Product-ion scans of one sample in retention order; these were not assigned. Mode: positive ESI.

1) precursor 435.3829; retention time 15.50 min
strong (>30%): 98.983 193.015 211.024 239.148
medium (5-30%): 89.059 95.082 133.083 177.111 305.136 305.145

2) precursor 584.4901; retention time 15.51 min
strong (>30%): 371.229
medium (5-30%): 89.062 133.087 177.111 283.176 343.132 371.259 372.230 441.068 566.541

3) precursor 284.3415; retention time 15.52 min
strong (>30%): 141.036 156.144 163.153 173.040 203.881 219.868 225.885 231.078 241.901 246.896

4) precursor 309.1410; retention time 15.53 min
strong (>30%): 91.054 96.044 101.056 103.076 104.932 109.106 125.096 149.026 199.198 205.153

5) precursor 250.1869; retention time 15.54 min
strong (>30%): 223.976 241.986
medium (5-30%): 107.050 119.090 149.113 194.159 196.964 196.998 248.077 248.232

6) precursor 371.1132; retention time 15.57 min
strong (>30%): 268.977 285.006 285.021 303.022 355.068 368.427 369.428
medium (5-30%): 227.129 270.980 283.026

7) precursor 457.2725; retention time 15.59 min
strong (>30%): 221.082 345.136 363.074 418.094 423.127 423.157 424.132 455.307 455.342
medium (5-30%): 217.078

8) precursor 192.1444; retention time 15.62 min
strong (>30%): 105.069 133.066 135.044 192.141
medium (5-30%): 90.049 105.085 107.050 121.968 150.105 165.024

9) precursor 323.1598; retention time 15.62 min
strong (>30%): 193.010
medium (5-30%): 95.085 127.074 151.075 161.130 167.048 197.962 228.183 297.161 321.169

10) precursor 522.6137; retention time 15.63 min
strong (>30%): 177.054 184.069 213.077 270.316 296.326 298.354 479.237 495.830 496.830
medium (5-30%): 233.119

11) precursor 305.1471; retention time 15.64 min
strong (>30%): 113.060 193.011
medium (5-30%): 114.063 119.010 119.061 136.074 165.018 166.017 211.024 287.122

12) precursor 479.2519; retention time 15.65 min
strong (>30%): 105.070 149.022 252.201 281.162 283.173 319.796 332.996 343.131 404.061 421.076

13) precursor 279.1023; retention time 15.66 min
strong (>30%): 149.023 219.058
medium (5-30%): 121.029 128.061 133.017 150.027 171.036 173.051 183.036 201.047

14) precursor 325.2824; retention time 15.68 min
strong (>30%): 97.100 101.068 109.103 155.080 158.109 172.113 173.056 193.014 219.055 242.180

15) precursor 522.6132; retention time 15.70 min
strong (>30%): 177.054 268.299 270.316 298.350 321.816 357.148 399.787 495.839 495.923
medium (5-30%): 298.368

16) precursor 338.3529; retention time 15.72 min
strong (>30%): 97.100 99.116 111.079 125.131 149.134 191.180 198.195 233.223 242.073 253.101

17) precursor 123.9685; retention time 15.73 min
strong (>30%): 95.066 122.098
medium (5-30%): 79.039 79.058 106.070 122.036

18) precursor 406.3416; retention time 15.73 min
strong (>30%): 195.120 360.324
medium (5-30%): 195.180 325.272 361.321 361.337 372.114
weak (<5%): 126.087 297.109 329.227

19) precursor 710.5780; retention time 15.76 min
strong (>30%): 276.271 283.260
medium (5-30%): 119.943 159.142 173.125 283.279 383.326 529.362 530.493 710.570

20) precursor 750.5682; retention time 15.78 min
strong (>30%): 87.042 133.087 189.021 193.160 204.144 231.974 320.256 338.167 351.200 496.315

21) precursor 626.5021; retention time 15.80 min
strong (>30%): 283.262
medium (5-30%): 283.287 284.267 284.281 609.453 610.459
weak (<5%): 89.061 283.219 283.327 457.260

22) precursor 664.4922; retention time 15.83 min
strong (>30%): 87.045 101.095 115.074 117.096 203.131 233.175 285.141 453.312 528.370 626.441

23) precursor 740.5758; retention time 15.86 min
strong (>30%): 309.279
medium (5-30%): 309.304 310.279 599.510
weak (<5%): 87.045 117.089 133.085 309.329 309.346 723.528

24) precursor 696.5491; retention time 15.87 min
strong (>30%): 309.278
medium (5-30%): 310.282 679.509
weak (<5%): 89.058 133.085 177.113 311.285 680.494

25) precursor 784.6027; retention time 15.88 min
strong (>30%): 309.276
medium (5-30%): 89.059 279.708 309.304 309.327 310.279 373.102 781.071 781.166 781.634

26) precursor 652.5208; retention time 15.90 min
strong (>30%): 309.279
medium (5-30%): 309.311 310.283 635.481 636.478
weak (<5%): 89.060 133.087 177.115 309.329 309.342

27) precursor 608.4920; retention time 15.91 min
strong (>30%): 309.279
medium (5-30%): 239.095 285.010 299.065 309.309 310.282 355.069 591.442
weak (<5%): 167.055 592.461

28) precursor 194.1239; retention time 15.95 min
strong (>30%): 105.070 135.045
medium (5-30%): 91.054 107.048 107.057 108.049 133.065 133.076 136.045 178.078

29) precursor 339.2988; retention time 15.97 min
strong (>30%): 81.074 105.071 173.143 177.071 182.129 223.108 303.230 306.148 307.059 314.157

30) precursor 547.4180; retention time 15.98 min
strong (>30%): 193.012 305.139 323.148
medium (5-30%): 193.051 194.016 211.026 298.352 324.153 346.158
weak (<5%): 113.136

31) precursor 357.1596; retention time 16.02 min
strong (>30%): 93.070 103.074 152.060 161.099 163.077 165.073 249.185 327.042 355.140 355.274

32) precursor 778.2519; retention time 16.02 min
strong (>30%): 223.061 285.010 299.061 355.061 357.070 359.025 371.101 429.077 445.124
medium (5-30%): 372.106

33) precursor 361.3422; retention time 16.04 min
strong (>30%): 90.982 140.058 225.106 227.233 313.035 327.046 341.070 341.200 341.214 359.273

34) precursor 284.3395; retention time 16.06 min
strong (>30%): 104.102 105.093 109.050 136.060 143.074 195.123 215.058 223.037 230.891 233.046

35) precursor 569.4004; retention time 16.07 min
strong (>30%): 133.089 250.173 276.271 368.333 371.229 372.227 548.507 549.503 553.437 566.621

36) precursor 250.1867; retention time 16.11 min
strong (>30%): 196.965 241.986
medium (5-30%): 80.948 111.112 136.127 165.089 173.034 191.039 195.144 206.898

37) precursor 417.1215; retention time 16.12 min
strong (>30%): 165.084 175.005 175.017 179.049 271.147 319.282 345.092 357.145 358.148 385.082

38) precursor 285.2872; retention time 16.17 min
strong (>30%): 92.973 109.100 148.960 161.093 163.145 171.028 174.147 239.142 240.235 250.880

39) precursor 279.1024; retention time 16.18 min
strong (>30%): 149.024 219.057
medium (5-30%): 149.036 150.026 167.033 171.035 183.035 201.047 202.046 220.058

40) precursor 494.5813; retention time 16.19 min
strong (>30%): 242.289 270.317 271.314 413.329
medium (5-30%): 177.112 227.126 298.343 339.288 341.062 457.078

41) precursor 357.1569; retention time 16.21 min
strong (>30%): 87.042 178.943 195.041 206.066 229.088 241.050 242.869 326.118 332.116 340.362

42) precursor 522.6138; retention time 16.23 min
strong (>30%): 270.313 298.344 357.142 495.841
medium (5-30%): 149.062 184.084 233.111 309.280 457.065 520.317

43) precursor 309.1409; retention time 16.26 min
strong (>30%): 85.073 109.090 134.090 145.972 147.043 182.117 191.098 205.092 251.128 293.203

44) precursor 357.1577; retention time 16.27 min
strong (>30%): 104.077 107.965 327.051 341.068 355.136 355.157 355.283
medium (5-30%): 103.075 226.208 246.263

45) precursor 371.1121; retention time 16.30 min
strong (>30%): 368.424 369.425
medium (5-30%): 188.140 220.882 227.128 268.974 284.031 329.171 355.152 369.295

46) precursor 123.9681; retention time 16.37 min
strong (>30%): 95.060 107.071 121.971 122.094 123.965
medium (5-30%): 80.047 95.085 106.070 112.037 120.113

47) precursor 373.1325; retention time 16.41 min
strong (>30%): 107.055 117.095 139.065 165.120 177.126 180.960 225.055 255.234 292.077 327.050

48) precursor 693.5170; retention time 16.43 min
strong (>30%): 87.044 115.075 117.091 145.088 261.170 284.702 296.211 357.145 381.051 493.345

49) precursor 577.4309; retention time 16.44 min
strong (>30%): 87.044 115.077 175.132 192.159 203.127 284.707 337.212 342.751 373.121 493.323

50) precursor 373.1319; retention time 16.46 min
strong (>30%): 102.065 121.054 135.136 137.090 253.213 371.163 373.132
medium (5-30%): 178.115 253.255 311.088

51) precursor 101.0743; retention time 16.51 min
strong (>30%): 98.988
medium (5-30%): 72.019 82.446

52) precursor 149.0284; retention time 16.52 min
strong (>30%): 123.964
medium (5-30%): 109.085 121.027 121.038 124.969 149.025
weak (<5%): 89.908 109.076 123.934 133.078

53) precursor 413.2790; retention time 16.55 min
strong (>30%): 301.140 357.155 411.321
medium (5-30%): 228.146 240.888 245.107 271.152 319.150 366.365 411.304

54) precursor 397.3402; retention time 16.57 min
strong (>30%): 357.146
medium (5-30%): 117.070 151.024 168.138 176.019 187.076 300.119 357.167 375.157 395.301

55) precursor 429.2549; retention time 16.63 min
strong (>30%): 140.110 173.040 193.050 226.183 281.999 302.974 309.281 387.062 401.068 429.253

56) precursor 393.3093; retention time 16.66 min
strong (>30%): 149.024
medium (5-30%): 150.028 167.034
weak (<5%): 113.134 117.091 121.029 127.150 183.212 241.256 299.293

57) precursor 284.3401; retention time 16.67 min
strong (>30%): 133.085 149.061 159.115 193.122 201.086 211.109 221.073 225.074 251.128 268.130

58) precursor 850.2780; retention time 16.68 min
strong (>30%): 299.062 355.071 356.072 359.025 371.100 445.117
medium (5-30%): 223.064 297.084 372.092 373.088

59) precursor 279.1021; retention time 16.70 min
strong (>30%): 149.024 219.056
medium (5-30%): 150.025 167.035 171.034 173.051 183.038 201.047 219.070 220.060

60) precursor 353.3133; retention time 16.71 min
strong (>30%): 87.046 119.067 124.966 175.039 251.006 261.051 291.186 330.917 333.311 335.282
